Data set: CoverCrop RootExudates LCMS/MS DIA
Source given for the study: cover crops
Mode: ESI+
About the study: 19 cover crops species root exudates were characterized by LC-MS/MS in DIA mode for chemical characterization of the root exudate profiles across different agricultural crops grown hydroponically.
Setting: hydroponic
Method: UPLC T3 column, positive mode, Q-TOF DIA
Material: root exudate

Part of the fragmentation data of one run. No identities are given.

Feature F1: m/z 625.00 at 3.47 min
112.1127: 999 | 394.2317: 587 | 149.0239: 394 | 433.2041: 345 | 229.0868: 310 | 167.0845: 301 | 180.1023: 289 | 249.1971: 230 | 207.0660: 223 | 279.0950: 222 | 375.1282: 219 | 260.2010: 218 | 391.1929: 216 | 91.0547: 213 | 211.0762: 209 | 103.0545: 198 | 506.3322: 188 | 275.1471: 185 | 115.0549: 181 | 152.0659: 180 | 201.0491: 178 | 409.2035: 178 | 84.9600: 177 | 77.0390: 169 | 165.0692: 160 | 395.0969: 160 | 392.1927: 135 | 247.0973: 134

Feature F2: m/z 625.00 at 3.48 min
112.1127: 999 | 394.2313: 623 | 149.0239: 386 | 433.2046: 383 | 167.0843: 282 | 229.0870: 254 | 180.1021: 240 | 207.0671: 234 | 91.0543: 230 | 249.1969: 227 | 103.0548: 219 | 279.0953: 216 | 375.1281: 215 | 391.1933: 208 | 409.2040: 200 | 201.0482: 192 | 152.0694: 187 | 84.9605: 186 | 211.0754: 183 | 275.1466: 181 | 506.3307: 179 | 115.0546: 178 | 77.0393: 178 | 395.0969: 167 | 120.0822: 159 | 303.1428: 159 | 165.0706: 153 | 260.2015: 143

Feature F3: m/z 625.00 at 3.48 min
112.1126: 999 | 394.2322: 694 | 433.2050: 400 | 149.0239: 384 | 167.0845: 271 | 249.1970: 253 | 207.0670: 229 | 229.0868: 214 | 279.0945: 211 | 103.0545: 209 | 91.0546: 206 | 152.0669: 201 | 115.0548: 192 | 375.1282: 189 | 201.0484: 186 | 409.2050: 183 | 506.3318: 181 | 391.1928: 178 | 147.0455: 177 | 77.0387: 174 | 84.9600: 168 | 395.0953: 163 | 211.0759: 154 | 108.0813: 150 | 392.1922: 150 | 479.2848: 146 | 395.2348: 140 | 275.1472: 138

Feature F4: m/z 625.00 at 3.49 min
112.1125: 999 | 394.2320: 931 | 433.2050: 499 | 149.0242: 437 | 249.1972: 357 | 167.0843: 287 | 207.0670: 261 | 91.0549: 230 | 152.0678: 224 | 103.0549: 208 | 201.0474: 205 | 147.0450: 203 | 506.3320: 200 | 279.0940: 200 | 229.0864: 198 | 115.0543: 195 | 77.0389: 193 | 409.2030: 183 | 107.0559: 181 | 108.0819: 175 | 84.9597: 175 | 395.2339: 173 | 391.1930: 172 | 479.2852: 164 | 114.0921: 163 | 120.0815: 155 | 395.0956: 153 | 165.0706: 151

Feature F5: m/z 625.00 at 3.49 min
394.2315: 999 | 112.1124: 794 | 149.0240: 435 | 433.2048: 424 | 249.1973: 364 | 207.0667: 256 | 167.0840: 236 | 506.3321: 194 | 395.2353: 193 | 91.0546: 186 | 103.0544: 185 | 147.0458: 184 | 152.0674: 180 | 115.0547: 164 | 229.0872: 162 | 279.0940: 156 | 77.0392: 148 | 201.0482: 140 | 120.0813: 139 | 128.0646: 136 | 151.1239: 135 | 395.0960: 133 | 84.9602: 133 | 391.1932: 128 | 165.0703: 127 | 164.0708: 125 | 407.1878: 124 | 108.0814: 123

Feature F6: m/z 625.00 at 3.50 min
394.2317: 999 | 112.1124: 711 | 149.0239: 531 | 433.2050: 391 | 249.1968: 339 | 207.0666: 281 | 167.0842: 215 | 395.2344: 204 | 103.0551: 195 | 152.0671: 170 | 506.3317: 163 | 91.0546: 161 | 279.0963: 156 | 201.0483: 148 | 77.0389: 143 | 229.0868: 141 | 407.1886: 137 | 114.0922: 136 | 147.0455: 136 | 84.9604: 133 | 120.0815: 128 | 115.0543: 128 | 303.1425: 124 | 95.0856: 123 | 409.2024: 117 | 151.1230: 113 | 164.0712: 109 | 395.0957: 109

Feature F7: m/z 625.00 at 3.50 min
394.2318: 999 | 112.1127: 791 | 149.0239: 612 | 433.2049: 405 | 249.1969: 327 | 207.0663: 293 | 103.0548: 247 | 167.0850: 218 | 91.0548: 197 | 395.2349: 188 | 506.3325: 188 | 77.0392: 188 | 152.0671: 164 | 407.1891: 163 | 229.0867: 151 | 95.0858: 150 | 279.0951: 147 | 115.0547: 144 | 164.0706: 142 | 165.0712: 137 | 201.0479: 136 | 114.0915: 132 | 84.9598: 131 | 120.0815: 130 | 303.1427: 121 | 215.1262: 118 | 108.0817: 117 | 395.0968: 115

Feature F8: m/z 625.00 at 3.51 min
112.1126: 999 | 394.2320: 923 | 149.0241: 650 | 433.2049: 538 | 249.1972: 338 | 207.0658: 326 | 103.0546: 307 | 91.0547: 290 | 167.0843: 251 | 77.0393: 241 | 407.1894: 220 | 152.0672: 213 | 506.3316: 203 | 382.1757: 203 | 95.0858: 190 | 229.0871: 190 | 164.0715: 186 | 395.2343: 186 | 115.0545: 171 | 395.0965: 171 | 279.0943: 165 | 128.0646: 164 | 114.0922: 156 | 201.0475: 154 | 165.0702: 149 | 84.9600: 148 | 319.1738: 141 | 539.1765: 140

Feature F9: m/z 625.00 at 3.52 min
112.1126: 999 | 394.2313: 812 | 149.0238: 559 | 433.2049: 536 | 207.0669: 334 | 249.1965: 330 | 103.0543: 324 | 167.0847: 305 | 91.0545: 288 | 77.0391: 260 | 539.1760: 232 | 407.1892: 228 | 506.3320: 220 | 152.0665: 213 | 164.0713: 210 | 229.0864: 205 | 115.0543: 200 | 382.1753: 189 | 279.0938: 178 | 128.0650: 177 | 421.1693: 172 | 395.0963: 172 | 319.1743: 172 | 165.0702: 171 | 395.2339: 166 | 95.0856: 161 | 201.0477: 160 | 211.0756: 158

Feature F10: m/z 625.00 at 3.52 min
112.1126: 999 | 394.2318: 691 | 149.0241: 467 | 433.2057: 467 | 91.0550: 309 | 249.1970: 298 | 167.0846: 293 | 207.0662: 283 | 103.0547: 260 | 407.1889: 255 | 539.1759: 253 | 506.3324: 221 | 77.0392: 221 | 229.0870: 218 | 152.0669: 213 | 319.1732: 208 | 198.1132: 206 | 164.0712: 205 | 135.0816: 201 | 395.0960: 183 | 279.0951: 181 | 115.0547: 169 | 165.0701: 169 | 421.1699: 166 | 128.0632: 165 | 201.0484: 164 | 211.0768: 159 | 135.0448: 158

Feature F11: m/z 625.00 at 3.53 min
112.1126: 999 | 394.2320: 682 | 433.2055: 455 | 149.0240: 421 | 249.1976: 322 | 407.1896: 309 | 167.0849: 304 | 91.0546: 265 | 207.0666: 253 | 198.1139: 232 | 229.0866: 230 | 506.3320: 215 | 135.0812: 209 | 164.0715: 203 | 152.0666: 198 | 77.0389: 197 | 279.0956: 189 | 319.1741: 188 | 421.1694: 188 | 135.0444: 183 | 539.1767: 182 | 395.0963: 181 | 115.0545: 180 | 165.0701: 178 | 103.0541: 176 | 211.0763: 162 | 93.0700: 156 | 310.1302: 154

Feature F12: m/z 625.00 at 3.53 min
112.1126: 999 | 394.2312: 658 | 433.2050: 563 | 149.0240: 415 | 407.1894: 380 | 167.0849: 378 | 249.1967: 350 | 229.0870: 284 | 91.0545: 254 | 198.1131: 252 | 135.0454: 234 | 506.3316: 233 | 164.0715: 229 | 207.0664: 219 | 135.0812: 217 | 152.0664: 214 | 115.0547: 195 | 279.0952: 193 | 201.0483: 181 | 303.1427: 173 | 165.0696: 170 | 211.0758: 169 | 421.1686: 169 | 84.9600: 165 | 395.0956: 162 | 295.1159: 159 | 77.0389: 158 | 93.0699: 154

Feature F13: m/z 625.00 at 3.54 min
112.1126: 999 | 433.2054: 716 | 394.2318: 693 | 407.1895: 455 | 167.0852: 439 | 149.0240: 393 | 249.1972: 391 | 229.0873: 346 | 198.1127: 263 | 506.3326: 262 | 91.0546: 247 | 152.0661: 238 | 165.0701: 234 | 211.0764: 210 | 115.0544: 207 | 135.0810: 199 | 164.0706: 194 | 421.1695: 192 | 303.1421: 192 | 279.0940: 191 | 135.0451: 185 | 392.1913: 185 | 207.0657: 178 | 93.0701: 175 | 201.0487: 173 | 114.0919: 170 | 395.0958: 159 | 183.0916: 155

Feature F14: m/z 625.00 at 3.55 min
394.2313: 999 | 112.1127: 922 | 433.2051: 782 | 249.1969: 599 | 407.1892: 546 | 167.0852: 454 | 149.0242: 414 | 229.0866: 408 | 392.1896: 293 | 506.3320: 290 | 393.2071: 270 | 183.0921: 268 | 152.0661: 256 | 198.1136: 236 | 395.0960: 234 | 91.0546: 234 | 115.0547: 224 | 211.0766: 221 | 114.0920: 219 | 165.0702: 214 | 279.0948: 206 | 201.0484: 204 | 421.1698: 195 | 395.2344: 194 | 135.0811: 192 | 164.0708: 185 | 215.1268: 180 | 207.0674: 173

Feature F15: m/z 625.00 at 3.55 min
394.2308: 999 | 112.1124: 693 | 249.1968: 494 | 433.2046: 460 | 407.1891: 446 | 167.0851: 377 | 229.0864: 357 | 393.2077: 306 | 149.0237: 285 | 395.0956: 265 | 506.3315: 231 | 152.0669: 220 | 211.0769: 203 | 395.2345: 201 | 183.0919: 200 | 198.1133: 195 | 91.0548: 195 | 392.1899: 192 | 114.0919: 189 | 165.0704: 174 | 115.0545: 165 | 135.0810: 164 | 279.0956: 157 | 207.0667: 146 | 247.0973: 142 | 421.1689: 139 | 322.1660: 137 | 164.0708: 137

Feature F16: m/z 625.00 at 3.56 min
394.2310: 999 | 112.1126: 658 | 393.2106: 460 | 407.1898: 456 | 249.1974: 403 | 395.0956: 378 | 167.0852: 360 | 229.0862: 340 | 433.2055: 260 | 149.0238: 255 | 152.0673: 241 | 198.1131: 231 | 506.3313: 223 | 211.0768: 191 | 91.0548: 186 | 395.2346: 181 | 135.0810: 165 | 165.0705: 163 | 114.0918: 156 | 115.0543: 153 | 279.0959: 148 | 322.1655: 145 | 164.0707: 140 | 134.0607: 138 | 183.0919: 136 | 247.0977: 136 | 93.0701: 134 | 77.0391: 129

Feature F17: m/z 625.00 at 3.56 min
394.2301: 999 | 393.2103: 811 | 112.1127: 802 | 407.1895: 561 | 395.0958: 448 | 229.0865: 388 | 167.0854: 378 | 198.1133: 356 | 249.1969: 322 | 149.0241: 284 | 506.3319: 282 | 152.0679: 263 | 135.0813: 250 | 91.0546: 231 | 211.0764: 210 | 93.0699: 210 | 165.0706: 182 | 395.2330: 181 | 164.0712: 179 | 134.0606: 173 | 322.1651: 163 | 115.0542: 162 | 215.1263: 159 | 77.0390: 154 | 114.0924: 152 | 247.0975: 150 | 180.1027: 147 | 279.0945: 144

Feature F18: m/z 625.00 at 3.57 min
393.2100: 999 | 394.2281: 682 | 112.1125: 592 | 407.1899: 510 | 198.1130: 314 | 395.0957: 279 | 229.0865: 264 | 506.3317: 239 | 149.0240: 236 | 167.0850: 231 | 135.0809: 213 | 249.1971: 199 | 164.0709: 178 | 91.0547: 175 | 93.0703: 162 | 152.0674: 159 | 215.1267: 145 | 211.0758: 130 | 180.1025: 125 | 322.1654: 123 | 134.0608: 122 | 165.0695: 116 | 395.2326: 114 | 77.0392: 113 | 115.0546: 108 | 201.0483: 106 | 421.1695: 104 | 79.0547: 102

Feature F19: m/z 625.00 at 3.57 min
393.2102: 999 | 394.2257: 429 | 112.1125: 395 | 407.1896: 393 | 149.0242: 189 | 198.1133: 173 | 506.3323: 164 | 164.0714: 156 | 229.0861: 152 | 135.0809: 131 | 167.0853: 125 | 395.0959: 118 | 249.1965: 115 | 91.0547: 115 | 215.1262: 108 | 93.0698: 94 | 211.0764: 89 | 165.0700: 80 | 152.0665: 77 | 180.1022: 75 | 395.2275: 74 | 408.1941: 73 | 115.0543: 72 | 279.0953: 72 | 207.0667: 70 | 295.1161: 69 | 117.0693: 68 | 77.0390: 67

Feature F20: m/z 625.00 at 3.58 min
393.2102: 999 | 394.2230: 328 | 407.1898: 288 | 112.1126: 241 | 149.0238: 128 | 506.3317: 128 | 164.0710: 112 | 229.0863: 101 | 167.0843: 79 | 249.1970: 78 | 215.1269: 67 | 198.1126: 67 | 91.0550: 65 | 295.1161: 58 | 165.0706: 57 | 211.0769: 56 | 135.0814: 56 | 395.2255: 56 | 408.1940: 53 | 409.1854: 51 | 207.0664: 46 | 279.0942: 46 | 93.0700: 42 | 331.1367: 42 | 322.1658: 42 | 201.0474: 42 | 180.1022: 41 | 84.9602: 40

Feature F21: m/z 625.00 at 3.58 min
393.2103: 999 | 394.2226: 315 | 407.1898: 191 | 112.1129: 177 | 506.3315: 104 | 149.0243: 102 | 229.0864: 76 | 164.0709: 69 | 167.0850: 57 | 249.1973: 56 | 395.2253: 52 | 215.1270: 46 | 409.1852: 46 | 295.1156: 44 | 211.0762: 39 | 91.0545: 38 | 148.0403: 38 | 165.0695: 38 | 133.0858: 37 | 393.4111: 34 | 408.1921: 34 | 207.0672: 33 | 115.0547: 31 | 121.0294: 30 | 279.0941: 30 | 322.1660: 30 | 84.9601: 30 | 507.3350: 29

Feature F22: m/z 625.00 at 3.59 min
393.2102: 999 | 394.2233: 343 | 112.1128: 140 | 407.1895: 140 | 506.3326: 119 | 149.0243: 102 | 229.0863: 62 | 395.2266: 61 | 167.0848: 53 | 295.1163: 47 | 409.1842: 45 | 148.0397: 41 | 249.1967: 41 | 164.0706: 39 | 393.4111: 37 | 133.0860: 36 | 215.1271: 34 | 121.0298: 34 | 211.0769: 32 | 507.3355: 32 | 201.0481: 29 | 165.0698: 28 | 408.1932: 27 | 155.0813: 27 | 322.1658: 27 | 279.0937: 27 | 91.0549: 26 | 331.1374: 26

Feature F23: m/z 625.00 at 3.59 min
393.2103: 999 | 394.2238: 366 | 506.3322: 134 | 112.1125: 123 | 407.1894: 113 | 149.0242: 99 | 395.2268: 62 | 229.0864: 55 | 167.0851: 47 | 409.1842: 45 | 148.0399: 44 | 393.4110: 37 | 507.3341: 37 | 121.0297: 35 | 249.1971: 34 | 295.1149: 34 | 133.0862: 34 | 155.0816: 28 | 166.0531: 27 | 215.1270: 25 | 211.0755: 25 | 165.0698: 25 | 114.0918: 24 | 331.1373: 24 | 279.0941: 23 | 89.0603: 23 | 322.1654: 22 | 91.0547: 22

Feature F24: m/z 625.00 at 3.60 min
393.2103: 999 | 394.2234: 341 | 506.3323: 132 | 112.1126: 116 | 149.0240: 94 | 407.1895: 91 | 395.2263: 56 | 229.0860: 54 | 167.0849: 45 | 409.1838: 42 | 393.4111: 38 | 148.0399: 37 | 133.0869: 37 | 155.0820: 36 | 507.3346: 33 | 295.1155: 32 | 249.1967: 31 | 121.0292: 30 | 211.0761: 29 | 333.1526: 28 | 215.1277: 26 | 166.0530: 26 | 322.1664: 26 | 89.0601: 24 | 331.1374: 24 | 279.0943: 23 | 114.0919: 22 | 207.0671: 22

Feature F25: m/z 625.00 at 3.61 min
393.2102: 999 | 394.2215: 296 | 112.1124: 116 | 506.3319: 108 | 149.0241: 86 | 407.1892: 81 | 229.0857: 63 | 167.0849: 49 | 395.2234: 49 | 409.1834: 45 | 155.0816: 39 | 393.4108: 39 | 249.1971: 38 | 133.0865: 37 | 295.1156: 34 | 333.1526: 33 | 211.0768: 31 | 322.1657: 27 | 215.1278: 27 | 507.3341: 26 | 121.0299: 26 | 89.0600: 26 | 148.0405: 25 | 331.1375: 25 | 207.0668: 24 | 165.0697: 23 | 166.0525: 23 | 279.0937: 22

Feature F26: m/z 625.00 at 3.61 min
393.2104: 999 | 394.2192: 243 | 112.1126: 111 | 506.3323: 91 | 229.0870: 80 | 407.1898: 78 | 149.0242: 77 | 167.0855: 72 | 249.1971: 44 | 409.1834: 44 | 211.0763: 41 | 395.2213: 41 | 393.4110: 39 | 295.1157: 36 | 322.1652: 35 | 133.0864: 34 | 333.1521: 33 | 155.0815: 30 | 165.0708: 29 | 215.1266: 26 | 89.0604: 25 | 507.3338: 24 | 247.0977: 24 | 331.1370: 23 | 139.0862: 22 | 128.0633: 21 | 152.0627: 21 | 129.0697: 21

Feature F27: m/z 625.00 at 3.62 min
393.2103: 999 | 394.2177: 227 | 112.1126: 105 | 506.3317: 100 | 229.0865: 90 | 167.0853: 84 | 407.1895: 77 | 149.0240: 71 | 249.1970: 67 | 211.0765: 50 | 322.1653: 46 | 409.1828: 44 | 393.4109: 40 | 333.1530: 38 | 295.1155: 37 | 133.0866: 37 | 395.2197: 36 | 165.0707: 35 | 247.0977: 29 | 152.0627: 27 | 507.3339: 26 | 89.0600: 23 | 167.1183: 23 | 129.0697: 23 | 139.0865: 22 | 279.0953: 21 | 331.1377: 21 | 155.0815: 20

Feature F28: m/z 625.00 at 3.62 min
393.2100: 999 | 394.2174: 231 | 506.3318: 117 | 112.1126: 105 | 249.1967: 98 | 229.0866: 93 | 167.0854: 88 | 407.1893: 80 | 149.0239: 70 | 211.0764: 52 | 322.1648: 44 | 409.1829: 43 | 333.1522: 42 | 393.4106: 40 | 395.2186: 35 | 295.1154: 34 | 165.0702: 34 | 133.0860: 33 | 167.1179: 31 | 507.3342: 30 | 247.0974: 29 | 152.0634: 28 | 89.0602: 25 | 114.0921: 23 | 129.0689: 22 | 331.1370: 22 | 115.0548: 22 | 279.0940: 20

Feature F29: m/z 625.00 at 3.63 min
393.2100: 999 | 394.2188: 249 | 506.3315: 109 | 112.1126: 103 | 249.1969: 92 | 229.0864: 80 | 149.0240: 76 | 407.1889: 75 | 167.0848: 67 | 211.0761: 45 | 333.1532: 45 | 395.2214: 43 | 409.1835: 42 | 393.4107: 38 | 322.1657: 38 | 133.0861: 37 | 295.1143: 31 | 167.1185: 29 | 165.0697: 28 | 507.3333: 27 | 467.1538: 26 | 247.0972: 25 | 114.0918: 25 | 421.1685: 24 | 89.0598: 24 | 279.0941: 23 | 115.0543: 23 | 362.2427: 22

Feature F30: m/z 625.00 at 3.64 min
393.2107: 999 | 394.2170: 220 | 407.1894: 118 | 112.1126: 68 | 149.0238: 59 | 229.0868: 54 | 395.2224: 52 | 409.1836: 52 | 421.1687: 47 | 133.0862: 43 | 506.3321: 42 | 167.0855: 39 | 333.1530: 34 | 89.0600: 30 | 211.0763: 27 | 249.1971: 27 | 349.1835: 26 | 322.1651: 22 | 408.1930: 20 | 165.0709: 18 | 114.0914: 17 | 362.2417: 17 | 371.2289: 16 | 331.1367: 16 | 115.0546: 16 | 467.1532: 16 | 279.0937: 15 | 363.1629: 15
